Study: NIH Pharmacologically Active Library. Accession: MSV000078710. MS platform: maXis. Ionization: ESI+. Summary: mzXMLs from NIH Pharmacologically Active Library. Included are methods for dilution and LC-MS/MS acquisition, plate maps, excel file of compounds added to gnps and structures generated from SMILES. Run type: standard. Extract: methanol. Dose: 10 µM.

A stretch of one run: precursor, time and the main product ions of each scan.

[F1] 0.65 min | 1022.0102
Peak	m/e	relative abundance
1	662.674	166
2	693.871	255
3	744.131	219
4	803.115	166
5	807.057	193
6	921.979	161
7	943.989	999
8	944.975	291
9	945.003	166
10	945.018	229
11	945.931	193
12	945.972	182
13	949.240	156
14	953.611	156

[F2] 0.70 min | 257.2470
Peak	m/e	relative abundance
1	72.971	285
2	121.068	395
3	134.955	999
4	138.996	285
5	160.079	361
6	165.071	319
7	167.082	285
8	176.905	420
9	180.086	336
10	180.923	336
11	185.123	453
12	202.939	453
13	211.122	395
14	212.128	302

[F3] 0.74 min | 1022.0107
Peak	m/e	relative abundance
1	266.945	222
2	301.178	190
3	519.514	243
4	558.982	206
5	727.836	196
6	742.839	275
7	797.030	196
8	821.836	307
9	878.703	217
10	904.028	185
11	943.996	999
12	945.032	275
13	956.650	227
14	1001.908	196

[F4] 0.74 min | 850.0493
Peak	m/e	relative abundance
1	148.941	207
2	293.021	233
3	299.938	228
4	300.985	185
5	411.263	155
6	431.944	194
7	470.168	159
8	503.807	155
9	543.951	142
10	551.787	194
11	655.969	280
12	666.040	168
13	672.899	185
14	807.997	999

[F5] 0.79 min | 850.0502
Peak	m/e	relative abundance
1	133.990	295
2	151.000	314
3	477.768	275
4	508.899	282
5	509.892	250
6	593.032	359
7	628.941	256
8	655.949	250
9	662.705	295
10	675.968	346
11	695.020	282
12	698.471	256
13	807.832	371
14	808.008	999

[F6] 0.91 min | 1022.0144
Peak	m/e	relative abundance
1	330.243	203
2	513.791	166
3	706.664	110
4	856.770	110
5	942.695	147
6	943.996	999
7	944.175	129
8	944.983	267
9	945.039	189
10	945.453	134
11	945.961	166
12	946.023	184
13	951.417	147
14	1001.907	147

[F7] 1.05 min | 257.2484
Peak	m/e	relative abundance
1	72.966	481
2	105.033	363
3	105.068	427
4	121.070	409
5	122.943	427
6	134.953	999
7	134.969	654
8	135.960	381
9	157.127	418
10	168.965	381
11	194.914	390
12	198.047	390
13	212.108	363
14	230.974	372

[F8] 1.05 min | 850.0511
Peak	m/e	relative abundance
1	154.024	272
2	247.944	314
3	282.976	286
4	327.824	280
5	348.962	280
6	489.168	293
7	500.979	280
8	558.827	307
9	560.607	272
10	572.416	272
11	695.004	391
12	695.958	307
13	808.008	999
14	813.232	321

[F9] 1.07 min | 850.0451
Peak	m/e	relative abundance
1	175.989	264
2	267.013	230
3	449.221	225
4	472.986	241
5	530.903	241
6	554.099	359
7	656.035	253
8	675.974	348
9	676.027	247
10	695.959	241
11	740.026	253
12	807.989	999
13	808.036	662
14	809.031	247

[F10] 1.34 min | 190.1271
Peak	m/e	relative abundance
1	114.093	999
2	126.966	241
3	129.053	269
4	132.948	234
5	133.967	365
6	138.954	289
7	160.992	262

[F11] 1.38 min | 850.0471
Peak	m/e	relative abundance
1	155.984	215
2	172.003	247
3	175.985	211
4	411.921	188
5	432.842	174
6	448.745	156
7	460.970	174
8	675.992	192
9	704.666	183
10	807.855	225
11	808.000	999
12	808.988	192
13	809.018	335
14	809.077	202

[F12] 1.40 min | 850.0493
Peak	m/e	relative abundance
1	164.958	208
2	167.038	219
3	209.945	230
4	275.285	253
5	367.830	230
6	452.937	208
7	471.952	213
8	515.019	298
9	523.965	253
10	545.977	236
11	583.940	230
12	676.036	253
13	807.995	999
14	808.990	258

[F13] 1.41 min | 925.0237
Peak	m/e	relative abundance
1	229.919	26
2	250.919	26
3	341.936	51
4	342.921	25
5	433.944	34
6	453.951	32
7	545.953	27
8	565.956	65
9	677.979	78
10	678.967	29
11	789.994	111
12	790.990	33
13	922.011	999
14	923.011	317

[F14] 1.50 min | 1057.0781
Peak	m/e	relative abundance
1	109.065	356
2	136.076	265
3	139.085	251
4	211.083	300
5	367.128	245
6	412.786	265
7	507.410	280
8	603.581	265
9	766.607	280
10	943.981	999
11	944.114	259
12	944.946	265
13	946.047	259
14	965.720	412

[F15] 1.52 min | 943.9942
Peak	m/e	relative abundance
1	133.983	175
2	321.209	229
3	344.854	217
4	453.488	156
5	507.490	205
6	550.436	132
7	620.682	180
8	621.828	349
9	625.227	169
10	626.980	277
11	655.642	144
12	672.712	162
13	820.398	169
14	943.994	999

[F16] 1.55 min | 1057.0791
Peak	m/e	relative abundance
1	107.964	347
2	136.072	347
3	137.074	452
4	535.153	347
5	702.822	379
6	814.833	389
7	830.107	400
8	834.942	358
9	853.790	515
10	943.826	473
11	943.998	999
12	944.236	494
13	944.991	999
14	945.070	400

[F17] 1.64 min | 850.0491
Peak	m/e	relative abundance
1	137.172	231
2	179.109	158
3	225.779	171
4	280.947	154
5	317.933	203
6	431.931	150
7	436.880	219
8	543.950	166
9	616.855	150
10	675.948	158
11	806.672	171
12	807.999	999
13	809.000	284
14	812.375	150

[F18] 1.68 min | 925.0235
Peak	m/e	relative abundance
1	321.922	81
2	433.944	42
3	453.948	30
4	545.948	40
5	565.960	68
6	657.982	37
7	677.981	88
8	678.995	83
9	789.991	132
10	790.993	57
11	921.827	36
12	922.010	999
13	923.012	250
14	925.021	40

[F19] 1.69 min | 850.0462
Peak	m/e	relative abundance
1	135.978	256
2	161.032	231
3	301.154	280
4	451.946	195
5	503.012	250
6	533.966	183
7	549.946	262
8	583.954	183
9	614.914	189
10	676.976	207
11	806.858	238
12	808.001	999
13	811.036	207
14	819.623	231

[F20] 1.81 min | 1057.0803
Peak	m/e	relative abundance
1	136.073	454
2	146.985	216
3	158.016	243
4	235.136	200
5	335.363	173
6	411.949	189
7	601.798	243
8	860.485	216
9	923.007	173
10	929.330	270
11	943.264	227
12	943.975	999
13	945.006	859
14	946.103	184

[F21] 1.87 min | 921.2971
Peak	m/e	relative abundance
1	175.989	144
2	250.910	128
3	321.927	194
4	341.934	305
5	433.941	134
6	453.953	132
7	545.963	151
8	565.956	502
9	566.940	160
10	677.978	582
11	678.969	171
12	789.990	999
13	790.988	167
14	808.024	148

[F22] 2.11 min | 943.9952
Peak	m/e	relative abundance
1	386.458	209
2	437.171	214
3	498.509	252
4	554.956	187
5	565.944	187
6	593.754	187
7	633.626	269
8	634.122	192
9	651.633	198
10	663.560	252
11	769.602	192
12	832.787	220
13	901.970	214
14	944.006	999

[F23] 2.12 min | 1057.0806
Peak	m/e	relative abundance
1	108.853	219
2	136.073	480
3	245.942	117
4	414.664	121
5	665.721	121
6	706.521	133
7	733.457	176
8	784.810	133
9	843.637	160
10	943.988	999
11	944.992	203
12	1031.874	160
13	1031.896	121
14	1031.916	183

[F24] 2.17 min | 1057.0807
Peak	m/e	relative abundance
1	98.120	271
2	136.013	201
3	136.076	467
4	137.081	299
5	413.866	201
6	549.811	217
7	599.076	217
8	695.707	195
9	788.908	255
10	828.938	195
11	838.587	195
12	943.993	874
13	944.989	999
14	1039.935	195

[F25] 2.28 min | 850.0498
Peak	m/e	relative abundance
1	175.991	308
2	225.011	228
3	298.900	314
4	306.845	257
5	391.948	234
6	509.775	331
7	576.471	263
8	676.020	228
9	693.971	228
10	808.000	999
11	808.978	205
12	809.013	342
13	810.045	268
14	814.742	257

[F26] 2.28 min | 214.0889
Peak	m/e	relative abundance
1	118.050	281
2	136.073	999
3	138.024	211
4	170.929	415
5	198.005	211

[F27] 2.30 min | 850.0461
Peak	m/e	relative abundance
1	134.027	320
2	299.947	307
3	301.911	300
4	316.880	405
5	328.968	268
6	389.022	287
7	451.997	281
8	675.982	327
9	676.984	294
10	711.726	333
11	738.214	261
12	804.266	287
13	807.994	999
14	808.982	405

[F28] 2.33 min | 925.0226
Peak	m/e	relative abundance
1	229.924	30
2	431.941	33
3	433.943	31
4	453.945	35
5	453.950	71
6	563.972	33
7	565.964	35
8	566.967	48
9	677.974	173
10	678.956	34
11	678.988	88
12	789.985	166
13	922.013	999
14	923.012	224

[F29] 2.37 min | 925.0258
Peak	m/e	relative abundance
1	175.989	41
2	250.914	38
3	321.924	83
4	454.936	43
5	565.957	128
6	677.973	177
7	678.981	43
8	789.996	214
9	790.998	71
10	921.845	44
11	922.009	999
12	922.321	43
13	923.007	325
14	925.034	65

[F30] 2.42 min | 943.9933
Peak	m/e	relative abundance
1	353.183	218
2	397.420	183
3	442.770	188
4	593.754	152
5	618.710	183
6	627.823	203
7	640.695	167
8	755.149	183
9	771.900	162
10	777.440	142
11	790.027	137
12	825.840	157
13	872.631	218
14	943.992	999

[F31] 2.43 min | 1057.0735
Peak	m/e	relative abundance
1	107.966	285
2	136.073	480
3	136.102	181
4	139.087	214
5	536.955	166
6	545.489	190
7	682.676	205
8	749.679	176
9	789.943	200
10	825.006	238
11	943.981	999
12	944.037	285
13	944.968	314
14	945.048	195

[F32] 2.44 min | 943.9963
Peak	m/e	relative abundance
1	283.200	158
2	341.224	190
3	442.481	240
4	526.811	145
5	565.978	212
6	584.137	163
7	621.729	167
8	669.707	167
9	674.691	145
10	714.894	167
11	742.758	181
12	767.853	163
13	857.720	185
14	943.998	999

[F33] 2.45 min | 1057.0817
Peak	m/e	relative abundance
1	74.094	464
2	107.968	268
3	136.075	865
4	174.891	322
5	176.995	354
6	283.087	417
7	471.905	283
8	561.012	252
9	663.699	252
10	722.150	346
11	943.994	999
12	944.946	488
13	945.986	275
14	946.038	338

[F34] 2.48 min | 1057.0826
Peak	m/e	relative abundance
1	124.864	256
2	132.990	248
3	136.074	821
4	331.898	294
5	444.795	310
6	548.491	294
7	661.660	349
8	751.958	310
9	823.766	232
10	871.790	364
11	943.979	999
12	945.018	387
13	945.982	240
14	955.892	225

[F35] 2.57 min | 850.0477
Peak	m/e	relative abundance
1	227.920	211
2	319.948	237
3	330.862	232
4	361.907	201
5	371.949	190
6	408.801	386
7	431.923	227
8	556.092	232
9	635.972	258
10	675.969	360
11	680.422	216
12	726.709	190
13	807.988	999
14	808.991	299

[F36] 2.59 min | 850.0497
Peak	m/e	relative abundance
1	299.936	344
2	318.924	422
3	471.978	362
4	475.201	379
5	477.516	465
6	563.967	344
7	595.637	482
8	611.268	448
9	667.170	370
10	675.999	689
11	775.028	379
12	807.996	999
13	809.008	698
14	810.007	336

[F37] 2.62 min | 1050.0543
Peak	m/e	relative abundance
1	129.051	999
2	132.983	275
3	457.847	238
4	567.043	275
5	609.143	321
6	699.129	284
7	768.045	330
8	768.972	367
9	797.776	266
10	821.687	293
11	921.997	321
12	922.408	257
13	936.491	247
14	1006.959	257

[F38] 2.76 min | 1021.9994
Peak	m/e	relative abundance
1	139.041	350
2	171.088	416
3	444.283	211
4	522.494	379
5	541.142	204
6	586.921	233
7	630.804	204
8	734.946	255
9	735.648	270
10	793.073	241
11	892.670	262
12	906.615	270
13	943.992	999
14	944.971	277

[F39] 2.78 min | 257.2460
Peak	m/e	relative abundance
1	82.031	466
2	91.073	433
3	95.082	466
4	97.962	455
5	119.059	999
6	120.061	488
7	120.950	577
8	121.062	411
9	135.120	588
10	168.937	455
11	198.134	488
12	210.987	444
13	211.121	733
14	218.895	477

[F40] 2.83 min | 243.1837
Peak	m/e	relative abundance
1	60.022	94
2	88.093	72
3	101.902	61
4	102.093	999
5	103.096	76
6	108.088	60
7	116.111	91
8	123.116	233
9	126.092	76
10	128.104	108
11	128.870	70
12	129.055	66
13	129.116	80
14	184.171	72

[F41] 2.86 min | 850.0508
Peak	m/e	relative abundance
1	132.985	322
2	134.989	291
3	236.968	291
4	245.013	310
5	256.778	405
6	301.237	310
7	302.911	272
8	350.655	240
9	451.938	272
10	549.848	253
11	620.712	329
12	657.081	272
13	807.991	999
14	809.018	424

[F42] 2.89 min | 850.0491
Peak	m/e	relative abundance
1	297.930	357
2	299.933	246
3	311.830	285
4	431.956	293
5	505.766	452
6	569.041	325
7	627.958	270
8	655.980	317
9	656.964	270
10	685.029	254
11	690.677	270
12	696.012	246
13	807.994	999
14	809.017	333

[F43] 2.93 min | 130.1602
Peak	m/e	relative abundance
1	121.074	999
2	122.075	591

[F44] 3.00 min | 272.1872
Peak	m/e	relative abundance
1	99.046	338
2	102.088	338
3	105.082	323
4	106.957	360
5	109.055	353
6	123.118	999
7	124.122	323
8	128.112	375
9	132.999	382
10	145.053	507
11	146.120	470
12	164.920	345
13	170.025	375
14	219.906	360

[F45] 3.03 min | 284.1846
Peak	m/e	relative abundance
1	93.073	281
2	102.095	287
3	115.069	424
4	123.116	313
5	128.103	287
6	143.097	287
7	145.051	999
8	162.080	320
9	168.089	313
10	169.101	385
11	185.123	333
12	202.110	934
13	240.921	281
14	245.147	274

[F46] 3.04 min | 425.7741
Peak	m/e	relative abundance
1	123.119	565
2	145.049	519
3	156.098	252
4	184.137	242
5	185.139	262
6	202.105	999
7	227.130	232
8	245.163	252
9	280.041	267
10	284.182	535
11	284.687	500
12	285.192	278
13	324.219	373
14	367.265	338

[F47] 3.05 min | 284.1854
Peak	m/e	relative abundance
1	84.099	189
2	99.047	354
3	101.023	177
4	101.049	222
5	102.105	207
6	123.118	313
7	126.057	177
8	128.107	185
9	142.023	226
10	143.095	204
11	145.050	999
12	202.108	577
13	203.115	256
14	236.947	170

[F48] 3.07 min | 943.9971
Peak	m/e	relative abundance
1	206.899	214
2	285.200	280
3	402.239	303
4	428.814	309
5	513.304	232
6	545.963	291
7	558.201	238
8	607.813	220
9	666.707	238
10	673.068	232
11	687.317	268
12	702.748	262
13	901.994	262
14	943.983	999

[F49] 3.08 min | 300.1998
Peak	m/e	relative abundance
1	99.045	144
2	102.092	999
3	108.094	129
4	115.038	253
5	123.116	297
6	145.049	359
7	146.053	147
8	159.064	244
9	167.012	167
10	184.112	141
11	201.979	138
12	202.111	946
13	216.124	250
14	228.123	165

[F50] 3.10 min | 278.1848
Peak	m/e	relative abundance
1	50.054	598
2	124.118	381
3	131.089	484
4	141.135	556
5	146.059	422
6	149.026	556
7	173.080	371
8	181.965	391
9	188.059	453
10	198.027	453
11	199.936	371
12	200.922	360
13	202.108	999
14	203.106	381

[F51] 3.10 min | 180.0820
Peak	m/e	relative abundance
1	101.954	337
2	103.007	189
3	117.055	219
4	128.051	230
5	135.939	201
6	145.068	272
7	149.099	242
8	150.089	266
9	152.059	201
10	153.069	219
11	170.056	77
12	177.051	219
13	178.064	337
14	180.084	999

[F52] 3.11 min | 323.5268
Peak	m/e	relative abundance
1	79.932	276
2	102.090	343
3	120.052	336
4	145.049	999
5	146.057	485
6	184.130	365
7	188.015	231
8	202.107	813
9	203.115	320
10	209.080	239
11	227.151	388
12	228.125	253
13	237.072	253
14	315.047	261

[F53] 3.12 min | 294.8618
Peak	m/e	relative abundance
1	101.026	293
2	102.091	546
3	115.044	766
4	123.115	559
5	124.117	300
6	126.067	393
7	137.979	300
8	143.091	460
9	144.077	300
10	145.047	999
11	156.100	340
12	202.109	946
13	216.129	486
14	227.139	300

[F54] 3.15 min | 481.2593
Peak	m/e	relative abundance
1	156.959	135
2	235.943	194
3	242.905	54
4	244.879	200
5	298.208	275
6	323.235	248
7	328.163	216
8	328.812	194
9	382.439	211
10	417.799	189
11	424.702	162
12	458.303	254
13	471.222	135
14	481.253	999

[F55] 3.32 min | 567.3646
Peak	m/e	relative abundance
1	156.830	267
2	166.154	250
3	227.136	250
4	231.076	284
5	284.135	307
6	284.182	999
7	285.172	551
8	312.984	335
9	322.252	255
10	351.174	312
11	394.284	363
12	485.295	272
13	486.267	449
14	567.363	698

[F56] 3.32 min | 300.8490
Peak	m/e	relative abundance
1	99.041	597
2	101.023	576
3	115.043	576
4	120.056	739
5	123.115	434
6	143.095	999
7	145.049	478
8	146.100	630
9	182.971	402
10	202.108	554
11	212.911	478
12	213.039	478
13	216.122	434
14	217.029	456

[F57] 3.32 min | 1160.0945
Peak	m/e	relative abundance
1	101.857	179
2	138.940	169
3	181.056	107
4	239.090	999
5	240.092	244
6	241.066	107
7	312.129	104
8	482.045	86
9	566.342	91
10	650.962	83
11	771.032	118
12	867.939	134
13	880.993	102
14	915.794	102

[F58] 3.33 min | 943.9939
Peak	m/e	relative abundance
1	256.077	206
2	302.222	145
3	414.847	165
4	487.831	206
5	501.353	149
6	515.760	169
7	611.715	132
8	663.761	153
9	668.065	206
10	672.862	140
11	836.266	178
12	901.994	140
13	919.750	173
14	943.987	999

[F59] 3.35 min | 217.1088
Peak	m/e	relative abundance
1	111.740	170
2	113.065	446
3	155.068	999
4	174.087	294

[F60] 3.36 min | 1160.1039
Peak	m/e	relative abundance
1	68.045	67
2	136.106	102
3	160.001	79
4	163.123	79
5	239.088	999
6	240.087	113
7	241.060	75
8	241.104	82
9	489.106	67
10	532.114	105
11	579.802	81
12	671.015	115
13	786.635	71
14	860.234	115

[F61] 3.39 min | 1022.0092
Peak	m/e	relative abundance
1	158.966	475
2	210.092	359
3	242.087	495
4	349.214	485
5	414.028	369
6	472.415	407
7	557.919	369
8	606.675	359
9	640.226	369
10	680.987	388
11	943.924	378
12	943.988	999
13	945.051	378
14	960.703	378

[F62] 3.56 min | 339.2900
Peak	m/e	relative abundance
1	98.103	198
2	116.108	999
3	129.066	184
4	163.095	189
5	181.083	180
6	182.914	226
7	184.025	226
8	190.125	170
9	193.912	203
10	237.084	193
11	294.945	170
12	295.102	166
13	303.043	184
14	331.211	198

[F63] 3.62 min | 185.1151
Peak	m/e	relative abundance
1	98.962	307
2	98.985	999
3	99.061	593
4	105.005	395
5	112.919	439
6	119.057	406
7	140.974	230
8	153.964	439
9	168.885	483
10	170.069	439
11	170.882	538

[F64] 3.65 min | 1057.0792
Peak	m/e	relative abundance
1	133.981	435
2	136.073	453
3	177.112	287
4	339.274	379
5	512.808	361
6	525.797	398
7	531.834	351
8	586.010	305
9	717.306	287
10	773.975	287
11	777.229	324
12	814.287	351
13	817.682	361
14	944.001	999

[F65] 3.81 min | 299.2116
Peak	m/e	relative abundance
1	99.047	342
2	102.018	315
3	156.048	224
4	171.114	240
5	185.115	219
6	196.109	433
7	197.126	219
8	198.122	507
9	211.134	246
10	212.142	460
11	226.162	224
12	247.136	267
13	254.180	251
14	299.215	999

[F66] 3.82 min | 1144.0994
Peak	m/e	relative abundance
1	75.018	119
2	133.985	132
3	138.059	138
4	212.015	132
5	219.106	119
6	220.171	129
7	222.145	132
8	223.094	999
9	224.098	145
10	225.107	116
11	753.727	148
12	944.005	215
13	944.056	161
14	1044.894	116

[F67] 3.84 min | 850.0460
Peak	m/e	relative abundance
1	95.010	253
2	116.036	282
3	221.953	206
4	228.016	253
5	257.975	229
6	269.017	282
7	444.870	229
8	564.006	259
9	628.771	217
10	682.000	294
11	736.754	212
12	808.008	999
13	808.989	212
14	832.574	229

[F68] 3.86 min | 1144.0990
Peak	m/e	relative abundance
1	223.095	999
2	224.098	436
3	377.926	184
4	535.821	179
5	630.174	263
6	640.035	247
7	651.435	195
8	738.949	200
9	788.869	205
10	805.378	226
11	872.625	189
12	880.615	242
13	995.504	179
14	1015.796	200

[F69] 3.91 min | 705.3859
Peak	m/e	relative abundance
1	233.011	169
2	305.111	126
3	314.860	140
4	319.187	162
5	341.838	155
6	350.887	158
7	364.187	999
8	365.193	621
9	379.080	172
10	426.838	133
11	428.109	162
12	440.160	140
13	446.850	140
14	450.273	126

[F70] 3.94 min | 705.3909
Peak	m/e	relative abundance
1	151.061	171
2	155.961	128
3	162.067	131
4	226.270	222
5	254.871	157
6	267.127	139
7	283.009	157
8	297.947	135
9	341.242	204
10	364.188	999
11	365.199	226
12	474.038	135
13	542.777	233
14	616.583	175

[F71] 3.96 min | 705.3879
Peak	m/e	relative abundance
1	145.034	125
2	216.132	136
3	249.092	139
4	294.921	131
5	342.022	131
6	342.206	119
7	359.174	128
8	364.186	999
9	365.191	270
10	396.714	116
11	423.829	125
12	431.179	122
13	508.805	136
14	544.787	125

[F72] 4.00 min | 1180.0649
Peak	m/e	relative abundance
1	133.988	96
2	217.081	74
3	221.965	71
4	258.957	96
5	259.059	999
6	260.055	158
7	261.065	74
8	277.068	93
9	362.175	84
10	579.888	73
11	779.439	74
12	943.994	169
13	945.010	80
14	1022.919	80

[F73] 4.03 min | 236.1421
Peak	m/e	relative abundance
1	58.045	176
2	96.018	281
3	105.984	176
4	124.110	345
5	136.054	338
6	138.049	310
7	141.999	176
8	142.123	999
9	143.130	260
10	169.022	310
11	198.935	408
12	236.141	246

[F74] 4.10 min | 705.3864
Peak	m/e	relative abundance
1	146.958	69
2	249.083	91
3	278.727	75
4	302.070	77
5	305.090	102
6	305.117	86
7	341.389	71
8	357.193	84
9	364.106	82
10	364.186	999
11	365.191	148
12	424.432	80
13	449.242	104
14	574.971	82

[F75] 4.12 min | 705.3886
Peak	m/e	relative abundance
1	71.015	73
2	144.077	82
3	265.947	82
4	273.113	80
5	342.891	78
6	343.116	69
7	362.853	85
8	364.113	83
9	364.190	999
10	365.187	257
11	366.185	116
12	367.211	82
13	420.961	94
14	566.910	71

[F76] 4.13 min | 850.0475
Peak	m/e	relative abundance
1	107.962	490
2	225.935	450
3	248.923	470
4	297.930	431
5	388.994	401
6	459.718	392
7	543.946	392
8	563.965	411
9	564.940	401
10	671.840	421
11	674.975	401
12	704.987	421
13	747.010	421
14	807.999	999

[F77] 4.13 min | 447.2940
Peak	m/e	relative abundance
1	50.066	211
2	159.802	271
3	181.917	241
4	224.086	319
5	229.162	331
6	245.134	295
7	268.117	271
8	280.124	247
9	289.891	271
10	291.194	247
11	317.195	337
12	376.163	217
13	389.866	223
14	447.292	999

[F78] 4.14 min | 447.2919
Peak	m/e	relative abundance
1	196.989	170
2	197.095	158
3	214.914	178
4	223.072	158
5	225.092	150
6	256.902	194
7	259.871	218
8	263.047	214
9	267.172	166
10	313.184	178
11	344.204	186
12	356.982	214
13	385.848	158
14	447.290	999

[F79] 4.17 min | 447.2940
Peak	m/e	relative abundance
1	101.948	158
2	129.107	175
3	149.070	203
4	187.105	179
5	191.872	148
6	203.138	151
7	225.123	137
8	251.950	151
9	287.170	172
10	296.161	179
11	303.154	134
12	323.232	141
13	324.984	168
14	447.294	999

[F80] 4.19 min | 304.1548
Peak	m/e	relative abundance
1	111.002	254
2	116.054	201
3	131.073	571
4	142.073	280
5	146.163	217
6	160.074	439
7	188.108	999
8	192.073	248
9	200.908	280
10	203.129	211
11	221.079	206
12	245.144	206
13	246.132	291
14	294.870	254

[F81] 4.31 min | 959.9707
Peak	m/e	relative abundance
1	135.003	395
2	239.090	483
3	241.082	516
4	321.001	999
5	323.007	406
6	369.021	384
7	580.444	571
8	653.834	406
9	656.881	483
10	656.968	494
11	677.491	395
12	700.929	450
13	727.706	395
14	732.498	604

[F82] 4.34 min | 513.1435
Peak	m/e	relative abundance
1	107.044	212
2	149.899	220
3	202.112	160
4	210.947	144
5	236.169	392
6	237.107	999
7	237.204	180
8	238.116	172
9	239.123	192
10	239.167	196
11	300.043	204
12	301.021	280
13	425.212	368
14	447.214	184

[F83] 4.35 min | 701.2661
Peak	m/e	relative abundance
1	299.022	101
2	301.015	65
3	321.013	24
4	422.220	44
5	422.729	22
6	423.190	21
7	425.230	999
8	426.233	213
9	427.236	31
10	428.241	23

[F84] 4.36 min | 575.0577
Peak	m/e	relative abundance
1	213.967	96
2	215.962	83
3	230.973	65
4	240.940	66
5	279.026	62
6	283.968	75
7	299.022	999
8	300.023	159
9	301.019	392
10	302.013	75
11	303.027	71
12	314.980	67
13	353.002	84
14	422.240	62

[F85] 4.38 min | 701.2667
Peak	m/e	relative abundance
1	276.197	106
2	296.185	122
3	299.019	225
4	300.160	267
5	325.784	113
6	326.122	113
7	422.731	117
8	425.226	999
9	425.702	108
10	426.232	396
11	443.234	186
12	459.206	155
13	464.206	106
14	543.366	113

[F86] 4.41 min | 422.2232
Peak	m/e	relative abundance
1	145.099	606
2	149.055	450
3	150.099	450
4	183.115	685
5	197.131	949
6	212.144	606
7	221.129	564
8	255.169	485
9	297.185	614
10	321.221	714
11	331.208	464
12	339.235	999
13	349.215	521
14	368.230	464

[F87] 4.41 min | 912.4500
Peak	m/e	relative abundance
1	107.968	330
2	109.973	100
3	203.257	106
4	367.253	109
5	376.163	104
6	383.927	111
7	422.738	89
8	425.228	556
9	426.233	469
10	447.211	345
11	448.214	163
12	510.206	999
13	511.211	556
14	690.305	89

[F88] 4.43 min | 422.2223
Peak	m/e	relative abundance
1	169.104	567
2	182.113	644
3	183.115	490
4	195.114	522
5	211.149	477
6	213.126	541
7	241.123	567
8	241.160	503
9	251.143	541
10	307.209	567
11	321.221	999
12	339.230	748
13	367.229	825
14	368.225	464

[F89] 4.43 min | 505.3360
Peak	m/e	relative abundance
1	202.106	43
2	220.127	46
3	289.248	44
4	300.194	47
5	303.209	43
6	380.801	54
7	425.233	158
8	425.309	48
9	426.247	93
10	441.202	46
11	442.233	44
12	459.195	58
13	496.191	58
14	505.332	999

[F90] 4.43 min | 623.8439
Peak	m/e	relative abundance
1	183.111	101
2	367.228	132
3	413.208	140
4	422.222	999
5	422.720	593
6	423.226	194
7	423.725	223
8	425.234	581
9	426.234	169
10	431.222	100
11	440.234	130
12	441.189	234
13	442.196	114
14	459.206	103

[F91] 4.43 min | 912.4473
Peak	m/e	relative abundance
1	107.967	392
2	425.227	999
3	426.238	361
4	427.237	120
5	447.208	394
6	448.220	352
7	470.167	135
8	488.930	107
9	509.320	101
10	509.886	107
11	510.205	970
12	511.212	342
13	512.211	183
14	866.426	122
